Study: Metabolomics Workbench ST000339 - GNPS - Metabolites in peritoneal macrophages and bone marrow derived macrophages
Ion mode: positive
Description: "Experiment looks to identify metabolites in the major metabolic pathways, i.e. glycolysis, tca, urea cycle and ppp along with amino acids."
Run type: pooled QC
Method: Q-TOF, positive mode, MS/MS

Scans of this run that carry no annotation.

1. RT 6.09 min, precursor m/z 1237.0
51.0[0.04]
101.6[0.03]
124.4[0.03]
288.3[0.03]
574.5[0.74]
575.3[0.03]
575.5[0.13]
575.9[0.05]
576.0[0.05]
577.8[0.03]
685.1[0.07]
685.4[1.00]
685.5[0.13]
685.7[0.05]
685.9[0.03]
685.9[0.04]
686.4[0.17]
686.5[0.03]
687.0[0.05]
687.7[0.03]
690.1[0.04]
745.2[0.04]

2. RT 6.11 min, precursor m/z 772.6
84.8[0.03]
94.1[0.03]
111.0[0.02]
111.1[0.04]
137.1[0.02]
179.7[0.03]
180.8[0.02]
184.1[1.00]
184.2[0.04]
184.2[0.02]
184.5[0.03]
184.8[0.02]
185.1[0.05]
289.2[0.02]
448.1[0.02]
562.6[0.02]
630.6[0.02]
631.6[0.11]
685.1[0.02]
689.3[0.02]
772.6[0.30]
772.8[0.02]

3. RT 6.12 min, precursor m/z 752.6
44.1[0.14]
69.1[0.04]
81.1[0.04]
83.0[0.04]
85.1[0.05]
93.1[0.06]
95.1[0.06]
107.1[0.08]
121.1[0.08]
137.1[0.05]
143.1[0.04]
191.2[0.05]
203.2[0.06]
269.2[0.06]
285.2[0.07]
307.3[0.11]
361.3[1.00]
362.3[0.06]
389.3[0.04]
392.3[0.50]
611.5[0.08]
752.5[0.05]

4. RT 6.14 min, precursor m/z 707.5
44.3[0.06]
45.0[1.00]
45.1[0.07]
45.1[0.05]
45.2[0.05]
72.5[0.07]
98.7[0.05]
105.1[0.07]
165.6[0.05]
295.2[0.06]
311.6[0.05]
457.8[0.17]
483.5[0.06]
531.1[0.07]
551.3[0.13]
551.4[0.06]
561.6[0.11]
569.3[0.07]
663.4[0.16]
672.0[0.05]
675.7[0.06]
707.6[0.05]

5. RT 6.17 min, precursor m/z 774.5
93.1[0.02]
119.1[0.02]
121.0[0.17]
144.7[0.02]
146.0[0.13]
163.1[0.04]
164.0[0.08]
184.1[0.12]
185.1[0.11]
240.7[0.02]
287.2[0.04]
304.1[0.02]
414.3[0.02]
447.3[0.03]
463.2[0.04]
633.5[0.16]
670.1[0.02]
731.4[0.03]
731.5[0.49]
731.8[0.03]
732.5[0.05]
774.5[1.00]

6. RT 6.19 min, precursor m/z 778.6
69.0[0.06]
69.0[0.04]
85.1[0.05]
91.1[0.07]
93.1[0.05]
95.1[0.08]
121.1[0.04]
161.1[0.06]
223.1[0.04]
307.3[0.04]
361.3[0.12]
385.8[0.04]
387.3[1.00]
392.3[0.22]
393.3[0.07]
396.7[0.07]
418.3[0.06]
448.1[0.06]
637.5[0.13]
638.6[0.04]
757.2[0.03]
772.0[0.03]

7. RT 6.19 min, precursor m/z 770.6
41.7[0.05]
61.3[0.05]
74.1[0.04]
86.1[0.19]
184.1[0.18]
201.1[0.05]
207.3[0.03]
335.1[0.04]
397.1[0.04]
414.1[0.04]
464.3[0.04]
476.0[0.03]
597.9[0.04]
629.5[1.00]
629.7[0.04]
630.4[0.05]
662.4[0.04]
668.8[0.04]
702.2[0.08]
711.5[0.06]
750.3[0.04]
770.6[0.06]

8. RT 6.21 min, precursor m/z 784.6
86.1[0.04]
115.2[0.02]
147.0[0.05]
163.0[0.07]
184.1[0.13]
228.1[0.02]
282.3[0.06]
442.4[0.02]
462.1[0.03]
489.1[0.03]
511.7[0.03]
534.5[0.03]
579.5[0.06]
601.5[0.08]
602.5[0.05]
604.2[0.03]
631.8[0.07]
655.4[0.03]
725.5[0.26]
726.5[0.12]
767.5[0.04]
784.6[1.00]

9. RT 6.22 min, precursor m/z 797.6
60.1[0.05]
74.4[0.04]
122.1[0.04]
144.3[0.03]
184.1[1.00]
184.1[0.07]
185.1[0.19]
185.1[0.06]
249.4[0.04]
277.2[0.03]
299.6[0.03]
304.5[0.04]
312.5[0.17]
317.5[0.04]
533.3[0.04]
533.6[0.04]
649.7[0.05]
741.5[0.05]
759.9[0.04]
797.5[0.43]
797.6[0.54]
797.8[0.07]

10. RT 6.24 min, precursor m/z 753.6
44.0[0.15]
69.0[0.07]
105.1[0.19]
107.1[0.06]
117.5[0.11]
121.1[0.13]
131.1[0.06]
133.1[0.21]
147.1[0.08]
203.2[0.08]
269.2[0.06]
294.3[0.11]
330.3[0.10]
361.3[1.00]
362.3[0.84]
362.4[0.06]
392.3[0.61]
392.4[0.08]
393.3[0.36]
454.2[0.07]
485.3[0.11]
612.6[0.07]

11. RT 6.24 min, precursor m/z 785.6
74.3[0.07]
85.1[0.06]
85.2[0.05]
86.1[0.25]
86.1[0.06]
147.0[0.07]
184.1[1.00]
184.2[0.05]
185.1[0.06]
369.2[0.12]
396.6[0.08]
428.5[0.09]
554.8[0.06]
585.2[0.05]
601.5[0.08]
602.5[0.07]
603.4[0.09]
621.8[0.07]
693.4[0.04]
726.5[0.42]
785.6[0.73]
785.7[0.25]

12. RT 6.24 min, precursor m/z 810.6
68.3[0.03]
70.0[0.04]
75.5[0.05]
102.0[0.04]
147.0[0.03]
147.0[0.03]
184.1[1.00]
227.0[0.03]
267.0[0.03]
280.6[0.03]
320.2[0.03]
477.2[0.03]
601.0[0.03]
605.5[0.05]
627.5[0.18]
686.7[0.04]
709.8[0.14]
742.6[0.08]
742.7[0.07]
751.5[0.18]
810.6[0.50]
810.7[0.10]

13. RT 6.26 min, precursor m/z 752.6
44.1[0.05]
67.1[0.11]
91.1[0.08]
93.1[0.07]
95.1[0.05]
121.1[0.11]
145.1[0.05]
157.1[0.05]
203.2[0.07]
215.2[0.07]
269.2[0.04]
307.3[0.07]
361.3[1.00]
361.4[0.05]
383.2[0.07]
392.3[0.40]
392.4[0.04]
393.3[0.11]
484.3[0.05]
611.5[0.08]
612.9[0.05]
621.2[0.05]

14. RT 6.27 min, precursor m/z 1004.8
48.6[0.05]
49.0[0.05]
91.7[0.05]
149.5[0.06]
163.4[0.05]
204.7[0.06]
209.6[0.05]
221.8[0.05]
265.5[0.06]
272.5[0.09]
293.1[0.05]
309.3[0.38]
326.4[0.05]
358.1[0.05]
441.4[0.13]
442.8[0.05]
471.1[0.11]
693.9[0.05]
732.2[0.05]
886.5[0.05]
971.4[0.05]
1004.8[1.00]

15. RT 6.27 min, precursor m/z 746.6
41.2[0.06]
49.0[0.07]
51.2[0.06]
54.9[0.08]
73.7[0.05]
79.0[0.08]
86.1[0.09]
184.1[1.00]
184.1[0.29]
279.3[0.06]
342.4[0.07]
408.1[0.06]
422.6[0.06]
458.9[0.08]
508.8[0.06]
545.8[0.15]
593.4[0.08]
593.4[0.07]
603.2[0.06]
637.0[0.05]
746.4[0.07]
746.6[0.32]

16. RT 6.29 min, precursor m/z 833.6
56.9[0.05]
155.3[0.05]
163.2[0.05]
187.8[0.07]
216.0[0.07]
224.5[0.05]
349.8[0.05]
396.3[0.05]
427.6[0.05]
440.3[0.07]
519.0[0.06]
609.6[0.06]
650.6[0.13]
651.6[0.08]
675.8[0.05]
774.6[0.81]
775.1[0.08]
775.6[0.05]
813.5[0.05]
817.1[0.06]
818.9[0.06]
833.6[1.00]

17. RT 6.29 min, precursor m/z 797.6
44.0[0.25]
44.1[0.09]
67.1[0.12]
86.1[0.07]
109.1[0.08]
119.1[0.13]
126.0[0.06]
184.1[0.36]
184.1[0.05]
185.9[0.06]
257.2[0.13]
466.9[0.08]
486.1[0.12]
533.0[0.07]
564.5[0.07]
655.6[0.25]
656.6[1.00]
656.7[0.09]
656.8[0.07]
657.6[0.10]
751.5[0.07]
797.6[0.09]

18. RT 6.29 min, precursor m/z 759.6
52.3[0.16]
62.9[0.16]
94.4[0.14]
133.8[0.35]
140.0[0.15]
154.0[0.15]
160.2[0.15]
178.5[0.17]
184.1[1.00]
184.2[0.15]
207.4[0.18]
273.6[0.15]
387.8[0.18]
465.5[0.17]
499.1[0.18]
506.7[0.50]
515.9[0.15]
582.3[0.20]
587.7[0.22]
628.0[0.16]
699.2[0.25]
759.6[0.19]

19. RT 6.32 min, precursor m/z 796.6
44.0[0.07]
49.0[0.02]
71.1[0.03]
81.1[0.03]
97.1[0.03]
105.1[0.03]
137.1[0.02]
184.1[0.11]
221.2[0.03]
221.2[0.02]
358.2[0.03]
358.3[0.03]
464.3[0.02]
482.3[0.02]
655.6[1.00]
655.8[0.03]
655.9[0.03]
656.6[0.11]
657.0[0.02]
660.5[0.02]
796.6[0.08]
796.7[0.03]

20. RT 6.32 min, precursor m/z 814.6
45.0[0.04]
50.8[0.02]
83.6[0.02]
147.0[0.06]
154.3[0.03]
184.1[1.00]
184.1[0.08]
184.2[0.03]
184.6[0.02]
185.1[0.13]
186.1[0.09]
198.0[0.01]
331.5[0.02]
376.3[0.04]
404.9[0.05]
449.8[0.02]
645.6[0.02]
755.5[0.02]
795.7[0.03]
814.5[0.02]
814.6[0.20]
814.9[0.02]

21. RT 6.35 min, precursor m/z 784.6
42.4[0.06]
46.0[0.07]
51.6[0.06]
55.1[0.25]
58.6[0.06]
59.1[0.10]
97.7[0.06]
147.0[0.09]
184.1[0.28]
185.1[0.06]
229.6[0.07]
308.9[0.08]
309.3[0.40]
363.1[0.06]
566.3[0.17]
601.5[0.14]
602.5[0.06]
622.8[0.06]
629.9[0.06]
725.5[0.33]
784.6[1.00]
784.8[0.08]

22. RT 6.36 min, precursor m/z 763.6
125.0[0.05]
125.0[0.02]
144.4[0.02]
155.7[0.02]
183.1[0.02]
184.1[1.00]
184.2[0.04]
185.1[0.16]
211.1[0.02]
229.0[0.02]
252.7[0.02]
270.6[0.03]
280.7[0.03]
288.0[0.02]
319.5[0.02]
321.5[0.03]
339.7[0.05]
404.2[0.05]
435.2[0.02]
513.3[0.02]
525.4[0.03]
763.6[0.13]

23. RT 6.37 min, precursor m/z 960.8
64.8[0.07]
71.5[0.09]
90.9[0.08]
161.0[0.14]
161.1[0.32]
169.8[0.13]
273.2[0.08]
291.3[0.08]
306.6[0.09]
309.3[1.00]
309.4[0.11]
310.3[0.14]
317.8[0.07]
320.9[0.09]
377.2[0.07]
395.7[0.20]
634.2[0.10]
638.6[0.07]
806.0[0.10]
859.8[0.09]
960.8[0.73]
960.9[0.11]

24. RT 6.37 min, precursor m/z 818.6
43.6[0.10]
95.9[0.10]
110.7[0.14]
120.0[0.11]
123.0[0.10]
157.8[0.19]
164.0[0.34]
200.1[0.10]
377.3[0.28]
380.6[0.12]
407.5[0.14]
475.6[0.10]
522.1[0.10]
605.1[0.22]
631.6[0.11]
633.6[0.19]
677.3[0.13]
677.6[0.14]
689.3[0.11]
776.5[0.18]
818.6[1.00]
818.7[0.12]

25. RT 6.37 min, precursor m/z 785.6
62.4[0.09]
87.9[0.06]
90.0[0.07]
144.9[0.06]
156.0[0.06]
184.1[1.00]
184.9[0.08]
189.2[0.28]
208.0[0.07]
338.9[0.06]
346.3[0.06]
346.5[0.06]
383.7[0.14]
408.6[0.06]
453.9[0.07]
564.2[0.07]
594.3[0.06]
602.5[0.09]
602.7[0.06]
640.4[0.06]
648.9[0.06]
785.6[0.46]

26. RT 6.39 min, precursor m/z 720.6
57.1[0.08]
81.1[0.04]
81.1[0.05]
91.6[0.04]
95.1[0.13]
95.1[0.05]
97.1[0.08]
133.7[0.29]
162.9[0.06]
184.1[0.05]
199.8[0.05]
221.5[0.05]
253.2[0.21]
253.3[0.06]
277.4[0.05]
296.3[0.10]
411.4[0.05]
579.5[1.00]
579.7[0.12]
579.7[0.05]
580.5[0.08]
580.6[0.06]

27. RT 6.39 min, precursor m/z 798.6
71.1[0.14]
79.1[0.11]
106.0[0.05]
129.3[0.10]
168.8[0.04]
184.1[1.00]
184.1[0.12]
184.7[0.06]
283.1[0.07]
321.9[0.05]
341.3[0.05]
342.3[0.05]
594.4[0.12]
594.5[0.07]
655.6[0.06]
655.7[0.05]
656.6[0.08]
657.6[0.45]
658.6[0.06]
661.7[0.12]
683.6[0.08]
798.6[0.46]

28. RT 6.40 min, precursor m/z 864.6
59.4[0.06]
66.3[0.16]
123.5[0.05]
155.4[0.05]
179.3[0.05]
184.1[1.00]
184.1[0.05]
184.2[0.06]
214.1[0.05]
240.9[0.05]
357.8[0.05]
445.6[0.06]
445.9[0.11]
513.0[0.07]
584.0[0.07]
620.0[0.05]
712.2[0.05]
784.1[0.05]
791.2[0.06]
864.6[0.55]
864.8[0.08]
865.0[0.05]

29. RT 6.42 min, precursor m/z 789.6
47.3[0.02]
56.1[0.02]
86.1[0.05]
95.3[0.02]
108.3[0.02]
170.5[0.02]
171.1[0.02]
184.1[1.00]
184.2[0.02]
185.1[0.18]
185.1[0.02]
185.6[0.02]
202.8[0.02]
267.0[0.02]
308.3[0.02]
340.4[0.02]
404.0[0.03]
477.2[0.02]
520.9[0.03]
536.8[0.03]
604.6[0.02]
789.6[0.40]

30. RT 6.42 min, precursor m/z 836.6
71.9[0.10]
123.1[0.11]
147.0[0.15]
188.7[0.10]
208.0[0.10]
220.9[0.08]
280.8[0.08]
311.3[0.11]
385.3[0.08]
428.0[0.09]
436.1[0.09]
464.9[0.09]
493.2[0.12]
508.0[0.10]
633.1[0.08]
643.1[0.08]
653.6[0.26]
694.4[0.14]
777.5[0.39]
778.5[0.11]
825.5[0.08]
836.6[1.00]

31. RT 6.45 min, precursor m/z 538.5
43.1[0.03]
44.1[0.10]
62.1[0.29]
71.1[0.01]
85.1[0.02]
282.3[1.00]
282.4[0.03]
282.5[0.02]
283.3[0.06]
300.3[0.24]
300.4[0.01]
301.3[0.01]
310.3[0.05]
380.2[0.02]

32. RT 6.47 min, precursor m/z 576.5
40.7[0.52]
75.8[0.28]
79.3[0.33]
116.8[0.37]
132.9[0.30]
144.6[0.28]
223.7[0.52]
225.6[0.39]
242.6[0.37]
248.5[0.30]
253.0[0.29]
263.2[0.29]
270.6[0.30]
272.1[0.34]
375.9[0.33]
379.5[0.35]
383.1[0.29]
461.3[0.29]
484.6[0.30]
514.2[0.31]
552.4[0.63]
576.5[1.00]

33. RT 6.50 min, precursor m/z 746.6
58.6[0.03]
59.1[0.03]
71.1[0.07]
85.1[0.04]
85.9[0.03]
160.4[0.06]
171.3[0.04]
184.1[0.25]
186.0[0.21]
186.0[0.03]
209.1[0.04]
227.5[0.11]
265.3[0.06]
600.4[0.03]
605.5[1.00]
605.6[0.10]
605.9[0.03]
606.0[0.06]
606.5[0.12]
609.5[0.05]
669.2[0.03]
746.6[0.05]

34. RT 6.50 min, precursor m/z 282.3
41.0[1.00]
43.1[0.47]
43.1[0.16]
44.1[0.71]
45.1[0.12]
46.7[0.10]
57.1[0.61]
58.3[0.11]
59.1[0.13]
60.0[0.13]
67.0[0.15]
81.1[0.34]
81.1[0.15]
112.1[0.19]
113.0[0.48]
113.1[0.11]
114.4[0.11]
164.7[0.11]
196.2[0.13]
210.3[0.13]
232.5[0.11]
282.3[0.70]

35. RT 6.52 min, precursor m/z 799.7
46.1[0.04]
57.1[0.15]
106.3[0.04]
113.7[0.05]
123.3[0.06]
156.9[0.04]
184.1[1.00]
201.9[0.04]
243.8[0.05]
272.2[0.04]
346.3[0.04]
453.2[0.05]
479.9[0.12]
502.8[0.04]
572.9[0.05]
700.5[0.05]
736.1[0.04]
756.7[0.04]
781.7[0.09]
781.8[0.04]
799.6[0.04]
799.7[0.04]

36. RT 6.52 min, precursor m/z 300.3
41.0[1.00]
41.1[0.10]
41.1[0.13]
44.1[0.96]
44.1[0.10]
44.2[0.11]
44.5[0.10]
45.0[0.17]
57.1[0.10]
67.1[0.14]
72.1[0.11]
72.1[0.10]
95.1[0.13]
96.9[0.10]
106.1[0.49]
143.2[0.09]
162.1[0.21]
192.0[0.09]
241.5[0.10]
256.1[0.09]
261.6[0.09]
271.8[0.12]

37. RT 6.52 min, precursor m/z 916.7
43.1[0.13]
67.7[0.08]
67.8[0.11]
71.0[0.08]
83.0[0.07]
88.0[0.05]
91.1[0.04]
117.9[0.04]
153.8[0.05]
248.5[0.12]
291.3[0.10]
292.2[0.08]
309.3[1.00]
310.3[0.06]
311.0[0.05]
319.7[0.06]
340.3[0.04]
355.8[0.05]
526.1[0.05]
576.5[0.07]
887.8[0.04]
916.7[0.45]

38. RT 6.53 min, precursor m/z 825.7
58.5[0.04]
86.1[0.18]
91.0[0.07]
93.1[0.05]
101.8[0.04]
123.7[0.07]
135.8[0.04]
174.9[0.06]
184.1[1.00]
184.1[0.09]
185.1[0.07]
208.5[0.06]
246.0[0.05]
352.4[0.11]
391.5[0.04]
489.6[0.08]
532.3[0.04]
650.1[0.06]
806.3[0.09]
825.5[0.07]
825.6[0.24]
825.7[0.06]

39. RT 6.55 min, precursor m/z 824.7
61.8[0.07]
64.0[0.04]
72.5[0.04]
101.3[0.05]
184.1[1.00]
190.6[0.04]
201.2[0.11]
206.1[0.04]
314.9[0.22]
325.3[0.04]
329.4[0.04]
356.6[0.04]
400.3[0.06]
433.8[0.05]
530.9[0.06]
633.3[0.05]
652.0[0.08]
741.2[0.04]
744.5[0.05]
810.2[0.04]
811.5[0.04]
824.7[0.30]

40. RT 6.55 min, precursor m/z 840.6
50.0[0.11]
90.0[0.08]
117.1[0.16]
143.1[0.17]
143.1[0.09]
150.7[0.08]
173.3[0.11]
184.1[1.00]
184.5[0.13]
192.2[0.11]
291.9[0.08]
551.0[0.09]
563.1[0.08]
659.0[0.07]
689.8[0.08]
728.5[0.11]
799.2[0.09]
822.9[0.16]
823.0[0.08]
823.3[0.09]
840.6[0.47]
840.8[0.08]

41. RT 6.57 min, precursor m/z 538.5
44.0[0.07]
62.1[0.21]
62.1[0.03]
86.3[0.02]
114.1[0.03]
152.4[0.04]
254.2[0.13]
272.3[0.02]
273.2[0.02]
282.3[1.00]
282.4[0.06]
282.4[0.03]
283.2[0.03]
283.3[0.08]
283.4[0.02]
300.3[0.30]
300.3[0.05]
310.3[0.06]
339.4[0.02]
393.9[0.02]
416.8[0.02]
537.0[0.03]

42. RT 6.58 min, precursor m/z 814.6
45.0[0.29]
45.1[0.10]
46.7[0.07]
63.2[0.10]
83.4[0.08]
118.0[0.08]
184.1[1.00]
184.1[0.08]
185.1[0.10]
189.0[0.08]
255.2[0.07]
268.1[0.07]
310.0[0.08]
377.1[0.07]
440.4[0.07]
467.4[0.15]
539.1[0.07]
741.5[0.08]
754.6[0.07]
778.4[0.08]
778.9[0.17]
814.6[0.33]

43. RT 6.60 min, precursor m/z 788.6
54.3[0.09]
54.3[0.08]
62.6[0.11]
71.1[0.29]
92.9[0.08]
121.3[0.08]
124.7[0.10]
125.0[0.17]
170.7[0.09]
184.1[1.00]
275.7[0.08]
312.3[0.09]
402.5[0.09]
412.9[0.11]
511.0[0.09]
513.5[0.09]
529.4[0.09]
604.5[0.41]
637.3[0.09]
714.9[0.08]
788.5[0.31]
788.6[0.53]

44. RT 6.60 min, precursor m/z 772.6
71.1[0.24]
82.9[0.08]
87.0[0.08]
87.8[0.13]
87.8[0.07]
95.1[0.07]
136.5[0.07]
143.9[0.19]
184.1[0.15]
575.1[0.08]
598.1[0.08]
601.6[0.07]
605.0[0.31]
605.2[0.07]
616.4[0.17]
617.2[0.07]
631.6[1.00]
631.7[0.12]
634.4[0.09]
714.8[0.07]
772.6[0.21]
772.7[0.06]

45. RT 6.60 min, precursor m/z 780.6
44.0[0.25]
61.3[0.18]
84.9[0.11]
200.1[0.17]
267.9[0.08]
271.1[0.10]
312.3[0.27]
313.9[0.13]
389.3[1.00]
391.3[0.19]
392.3[0.43]
406.0[0.11]
406.1[0.09]
416.2[0.22]
473.4[0.09]
543.4[0.12]
560.1[0.15]
574.0[0.09]
619.2[0.10]
621.5[0.13]
639.6[0.22]
709.6[0.09]

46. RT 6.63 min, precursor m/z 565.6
44.1[0.29]
100.3[0.12]
130.0[0.19]
132.7[0.17]
158.4[0.12]
161.1[0.11]
264.2[0.18]
269.5[0.10]
281.3[0.20]
282.3[0.48]
283.3[0.21]
299.3[0.24]
300.3[0.19]
309.3[0.64]
310.3[1.00]
310.4[0.12]
311.3[0.23]
326.3[0.18]
327.3[0.43]
327.4[0.12]
443.5[0.11]
565.5[0.37]

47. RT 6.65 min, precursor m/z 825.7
81.1[0.10]
81.4[0.07]
105.1[0.21]
127.3[0.08]
128.7[0.08]
141.7[0.15]
163.8[0.16]
165.3[0.07]
184.1[1.00]
184.1[0.09]
337.1[0.07]
353.8[0.07]
399.0[0.09]
439.5[0.07]
503.4[0.07]
503.7[0.07]
558.5[0.07]
593.5[0.07]
593.7[0.08]
619.0[0.07]
825.5[0.07]
825.6[0.08]

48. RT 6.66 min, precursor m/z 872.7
102.3[0.07]
135.0[0.07]
177.2[0.06]
197.1[0.08]
308.7[0.10]
309.3[0.72]
309.6[0.17]
310.3[0.18]
312.0[0.08]
317.5[0.07]
404.8[0.10]
412.9[0.08]
425.4[0.06]
438.2[0.07]
441.4[0.15]
537.7[0.06]
601.3[0.06]
686.6[0.06]
740.5[0.07]
844.9[0.07]
872.7[1.00]
873.0[0.07]

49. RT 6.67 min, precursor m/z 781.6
44.0[0.09]
79.1[0.19]
147.1[0.25]
147.3[0.07]
172.9[0.07]
183.1[0.09]
212.2[0.08]
226.8[0.07]
248.5[0.09]
271.3[0.08]
298.9[0.07]
307.3[0.30]
308.3[0.09]
389.3[1.00]
390.3[0.47]
392.0[0.19]
392.3[0.16]
393.3[0.07]
600.8[0.07]
603.2[0.09]
640.6[0.16]
763.5[0.10]

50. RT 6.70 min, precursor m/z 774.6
104.5[0.04]
105.7[0.04]
116.5[0.05]
116.5[0.04]
158.3[0.04]
184.1[1.00]
184.1[0.07]
184.2[0.05]
185.1[0.07]
185.1[0.05]
194.5[0.04]
197.6[0.05]
226.3[0.06]
232.6[0.04]
237.0[0.04]
264.2[0.14]
270.9[0.06]
308.9[0.05]
541.5[0.04]
607.0[0.05]
757.6[0.04]
774.6[0.32]

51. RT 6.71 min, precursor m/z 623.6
43.3[0.06]
55.1[0.12]
55.4[0.07]
59.1[1.00]
59.1[0.06]
59.1[0.08]
66.2[0.11]
83.4[0.06]
88.1[0.07]
103.2[0.06]
177.5[0.11]
184.2[0.06]
232.7[0.06]
294.9[0.06]
346.2[0.07]
399.5[0.07]
415.0[0.17]
452.0[0.07]
456.5[0.08]
508.9[0.09]
562.1[0.07]
585.4[0.06]

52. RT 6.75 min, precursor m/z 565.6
44.1[0.17]
45.6[0.06]
61.1[0.11]
268.0[0.07]
281.3[0.27]
282.3[0.60]
282.3[0.19]
282.4[0.08]
282.7[0.05]
283.3[0.12]
299.3[0.24]
299.3[0.08]
309.3[0.06]
309.3[0.14]
310.3[1.00]
310.4[0.09]
327.3[0.29]
353.2[0.07]
368.5[0.06]
376.8[0.06]
392.9[0.18]
565.6[0.21]

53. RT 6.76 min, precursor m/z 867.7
43.0[0.07]
64.8[0.03]
86.7[0.05]
107.3[0.09]
184.1[1.00]
185.1[0.18]
192.4[0.03]
231.0[0.04]
265.1[0.04]
284.1[0.03]
297.9[0.08]
307.3[0.06]
323.0[0.03]
392.7[0.03]
424.5[0.03]
431.1[0.04]
449.6[0.05]
563.9[0.03]
596.8[0.03]
867.7[0.11]
867.8[0.06]
868.1[0.03]

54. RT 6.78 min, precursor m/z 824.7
44.1[0.04]
52.1[0.04]
85.1[0.04]
90.0[0.05]
105.4[0.04]
134.0[0.04]
138.6[0.06]
144.1[0.05]
184.1[1.00]
184.1[0.08]
196.7[0.05]
262.8[0.04]
352.8[0.04]
387.8[0.04]
519.4[0.04]
600.2[0.04]
610.0[0.04]
662.7[0.04]
722.9[0.04]
816.9[0.04]
824.6[0.16]
824.7[0.23]

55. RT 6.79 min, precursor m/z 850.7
59.5[0.07]
107.9[0.08]
141.0[0.11]
147.3[0.28]
184.1[1.00]
184.2[0.11]
258.4[0.10]
308.7[0.08]
361.4[0.11]
448.7[0.08]
467.3[0.08]
524.4[0.09]
531.5[0.11]
584.7[0.12]
604.3[0.09]
611.6[0.10]
644.7[0.10]
651.8[0.08]
689.7[0.20]
695.8[0.10]
850.7[0.35]
850.7[0.13]

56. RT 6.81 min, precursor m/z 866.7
45.3[0.14]
46.9[0.26]
49.8[0.23]
89.0[0.13]
132.4[0.13]
177.4[0.31]
184.1[0.51]
235.3[0.15]
284.9[0.15]
296.3[0.13]
302.8[0.31]
313.8[0.41]
394.6[0.15]
397.5[0.13]
397.5[0.18]
541.7[0.14]
613.9[0.13]
725.3[0.14]
788.7[0.14]
849.8[0.17]
866.7[1.00]
866.8[0.14]

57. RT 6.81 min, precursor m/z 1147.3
192.0[0.25]
221.1[0.29]
267.0[0.29]
282.1[0.21]
324.2[0.41]
331.4[0.18]
355.1[0.51]
355.1[0.20]
369.1[0.29]
371.1[1.00]
430.1[0.28]
446.1[0.33]
518.0[0.21]
543.1[0.19]
563.5[0.33]
592.6[0.21]
900.4[0.23]
907.3[0.32]
969.3[0.16]
1033.7[0.27]
1062.5[0.16]
1095.0[0.16]

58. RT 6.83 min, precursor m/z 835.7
46.0[0.03]
86.1[0.06]
133.5[0.02]
147.0[0.03]
156.5[0.02]
165.8[0.02]
248.4[0.04]
435.9[0.02]
499.5[0.02]
652.6[0.20]
715.2[0.05]
769.7[0.03]
776.2[0.03]
776.6[0.46]
776.8[0.02]
777.6[0.12]
778.8[0.02]
781.0[0.04]
835.7[1.00]
835.9[0.03]
835.9[0.03]
836.0[0.03]

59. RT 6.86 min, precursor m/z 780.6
60.6[0.24]
133.1[0.30]
135.1[0.27]
147.1[0.33]
151.2[0.31]
165.5[0.40]
203.2[0.46]
289.2[0.26]
330.3[0.25]
335.3[0.62]
335.6[0.18]
343.2[0.19]
361.3[0.47]
362.3[0.39]
389.3[0.23]
420.3[1.00]
421.3[0.17]
494.4[0.36]
506.8[0.24]
560.4[0.17]
572.2[0.16]
722.0[0.23]

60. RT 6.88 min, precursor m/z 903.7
40.6[0.08]
58.1[0.06]
71.2[0.09]
86.9[0.07]
98.7[0.06]
125.7[0.06]
169.0[0.07]
183.2[0.06]
207.1[0.09]
237.1[0.08]
281.4[0.06]
312.3[0.06]
357.4[0.08]
366.8[0.06]
774.8[0.06]
776.6[0.30]
835.7[1.00]
835.8[0.16]
835.9[0.07]
836.4[0.07]
836.7[0.12]
838.6[0.06]

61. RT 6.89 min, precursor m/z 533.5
40.4[0.12]
42.1[0.11]
45.9[0.10]
70.4[0.11]
89.1[0.19]
103.3[0.11]
109.2[0.11]
119.6[0.11]
133.2[0.13]
144.5[0.12]
222.1[0.20]
225.2[0.12]
250.5[0.12]
265.9[0.16]
273.8[0.12]
311.0[0.11]
327.5[0.11]
397.0[0.12]
434.2[0.11]
511.2[0.11]
533.5[1.00]
533.5[0.12]

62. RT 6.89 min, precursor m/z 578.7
55.0[0.05]
57.1[0.34]
57.1[0.06]
68.0[0.05]
72.6[0.05]
110.0[0.05]
142.2[0.05]
172.1[0.05]
222.5[0.05]
290.3[0.05]
367.0[0.05]
367.0[0.11]
397.0[0.05]
430.4[0.05]
444.6[0.05]
462.5[0.05]
484.1[0.05]
486.3[0.06]
543.5[0.06]
578.3[0.05]
578.7[1.00]
578.9[0.05]

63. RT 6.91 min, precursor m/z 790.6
66.9[0.07]
86.1[0.05]
96.8[0.15]
125.0[0.10]
146.7[0.05]
149.0[0.10]
179.1[0.06]
184.1[1.00]
184.1[0.10]
184.2[0.05]
185.1[0.19]
284.3[0.05]
384.7[0.06]
385.9[0.05]
479.0[0.06]
496.4[0.05]
510.0[0.13]
730.3[0.09]
773.2[0.05]
790.5[0.12]
790.6[0.47]
790.7[0.09]
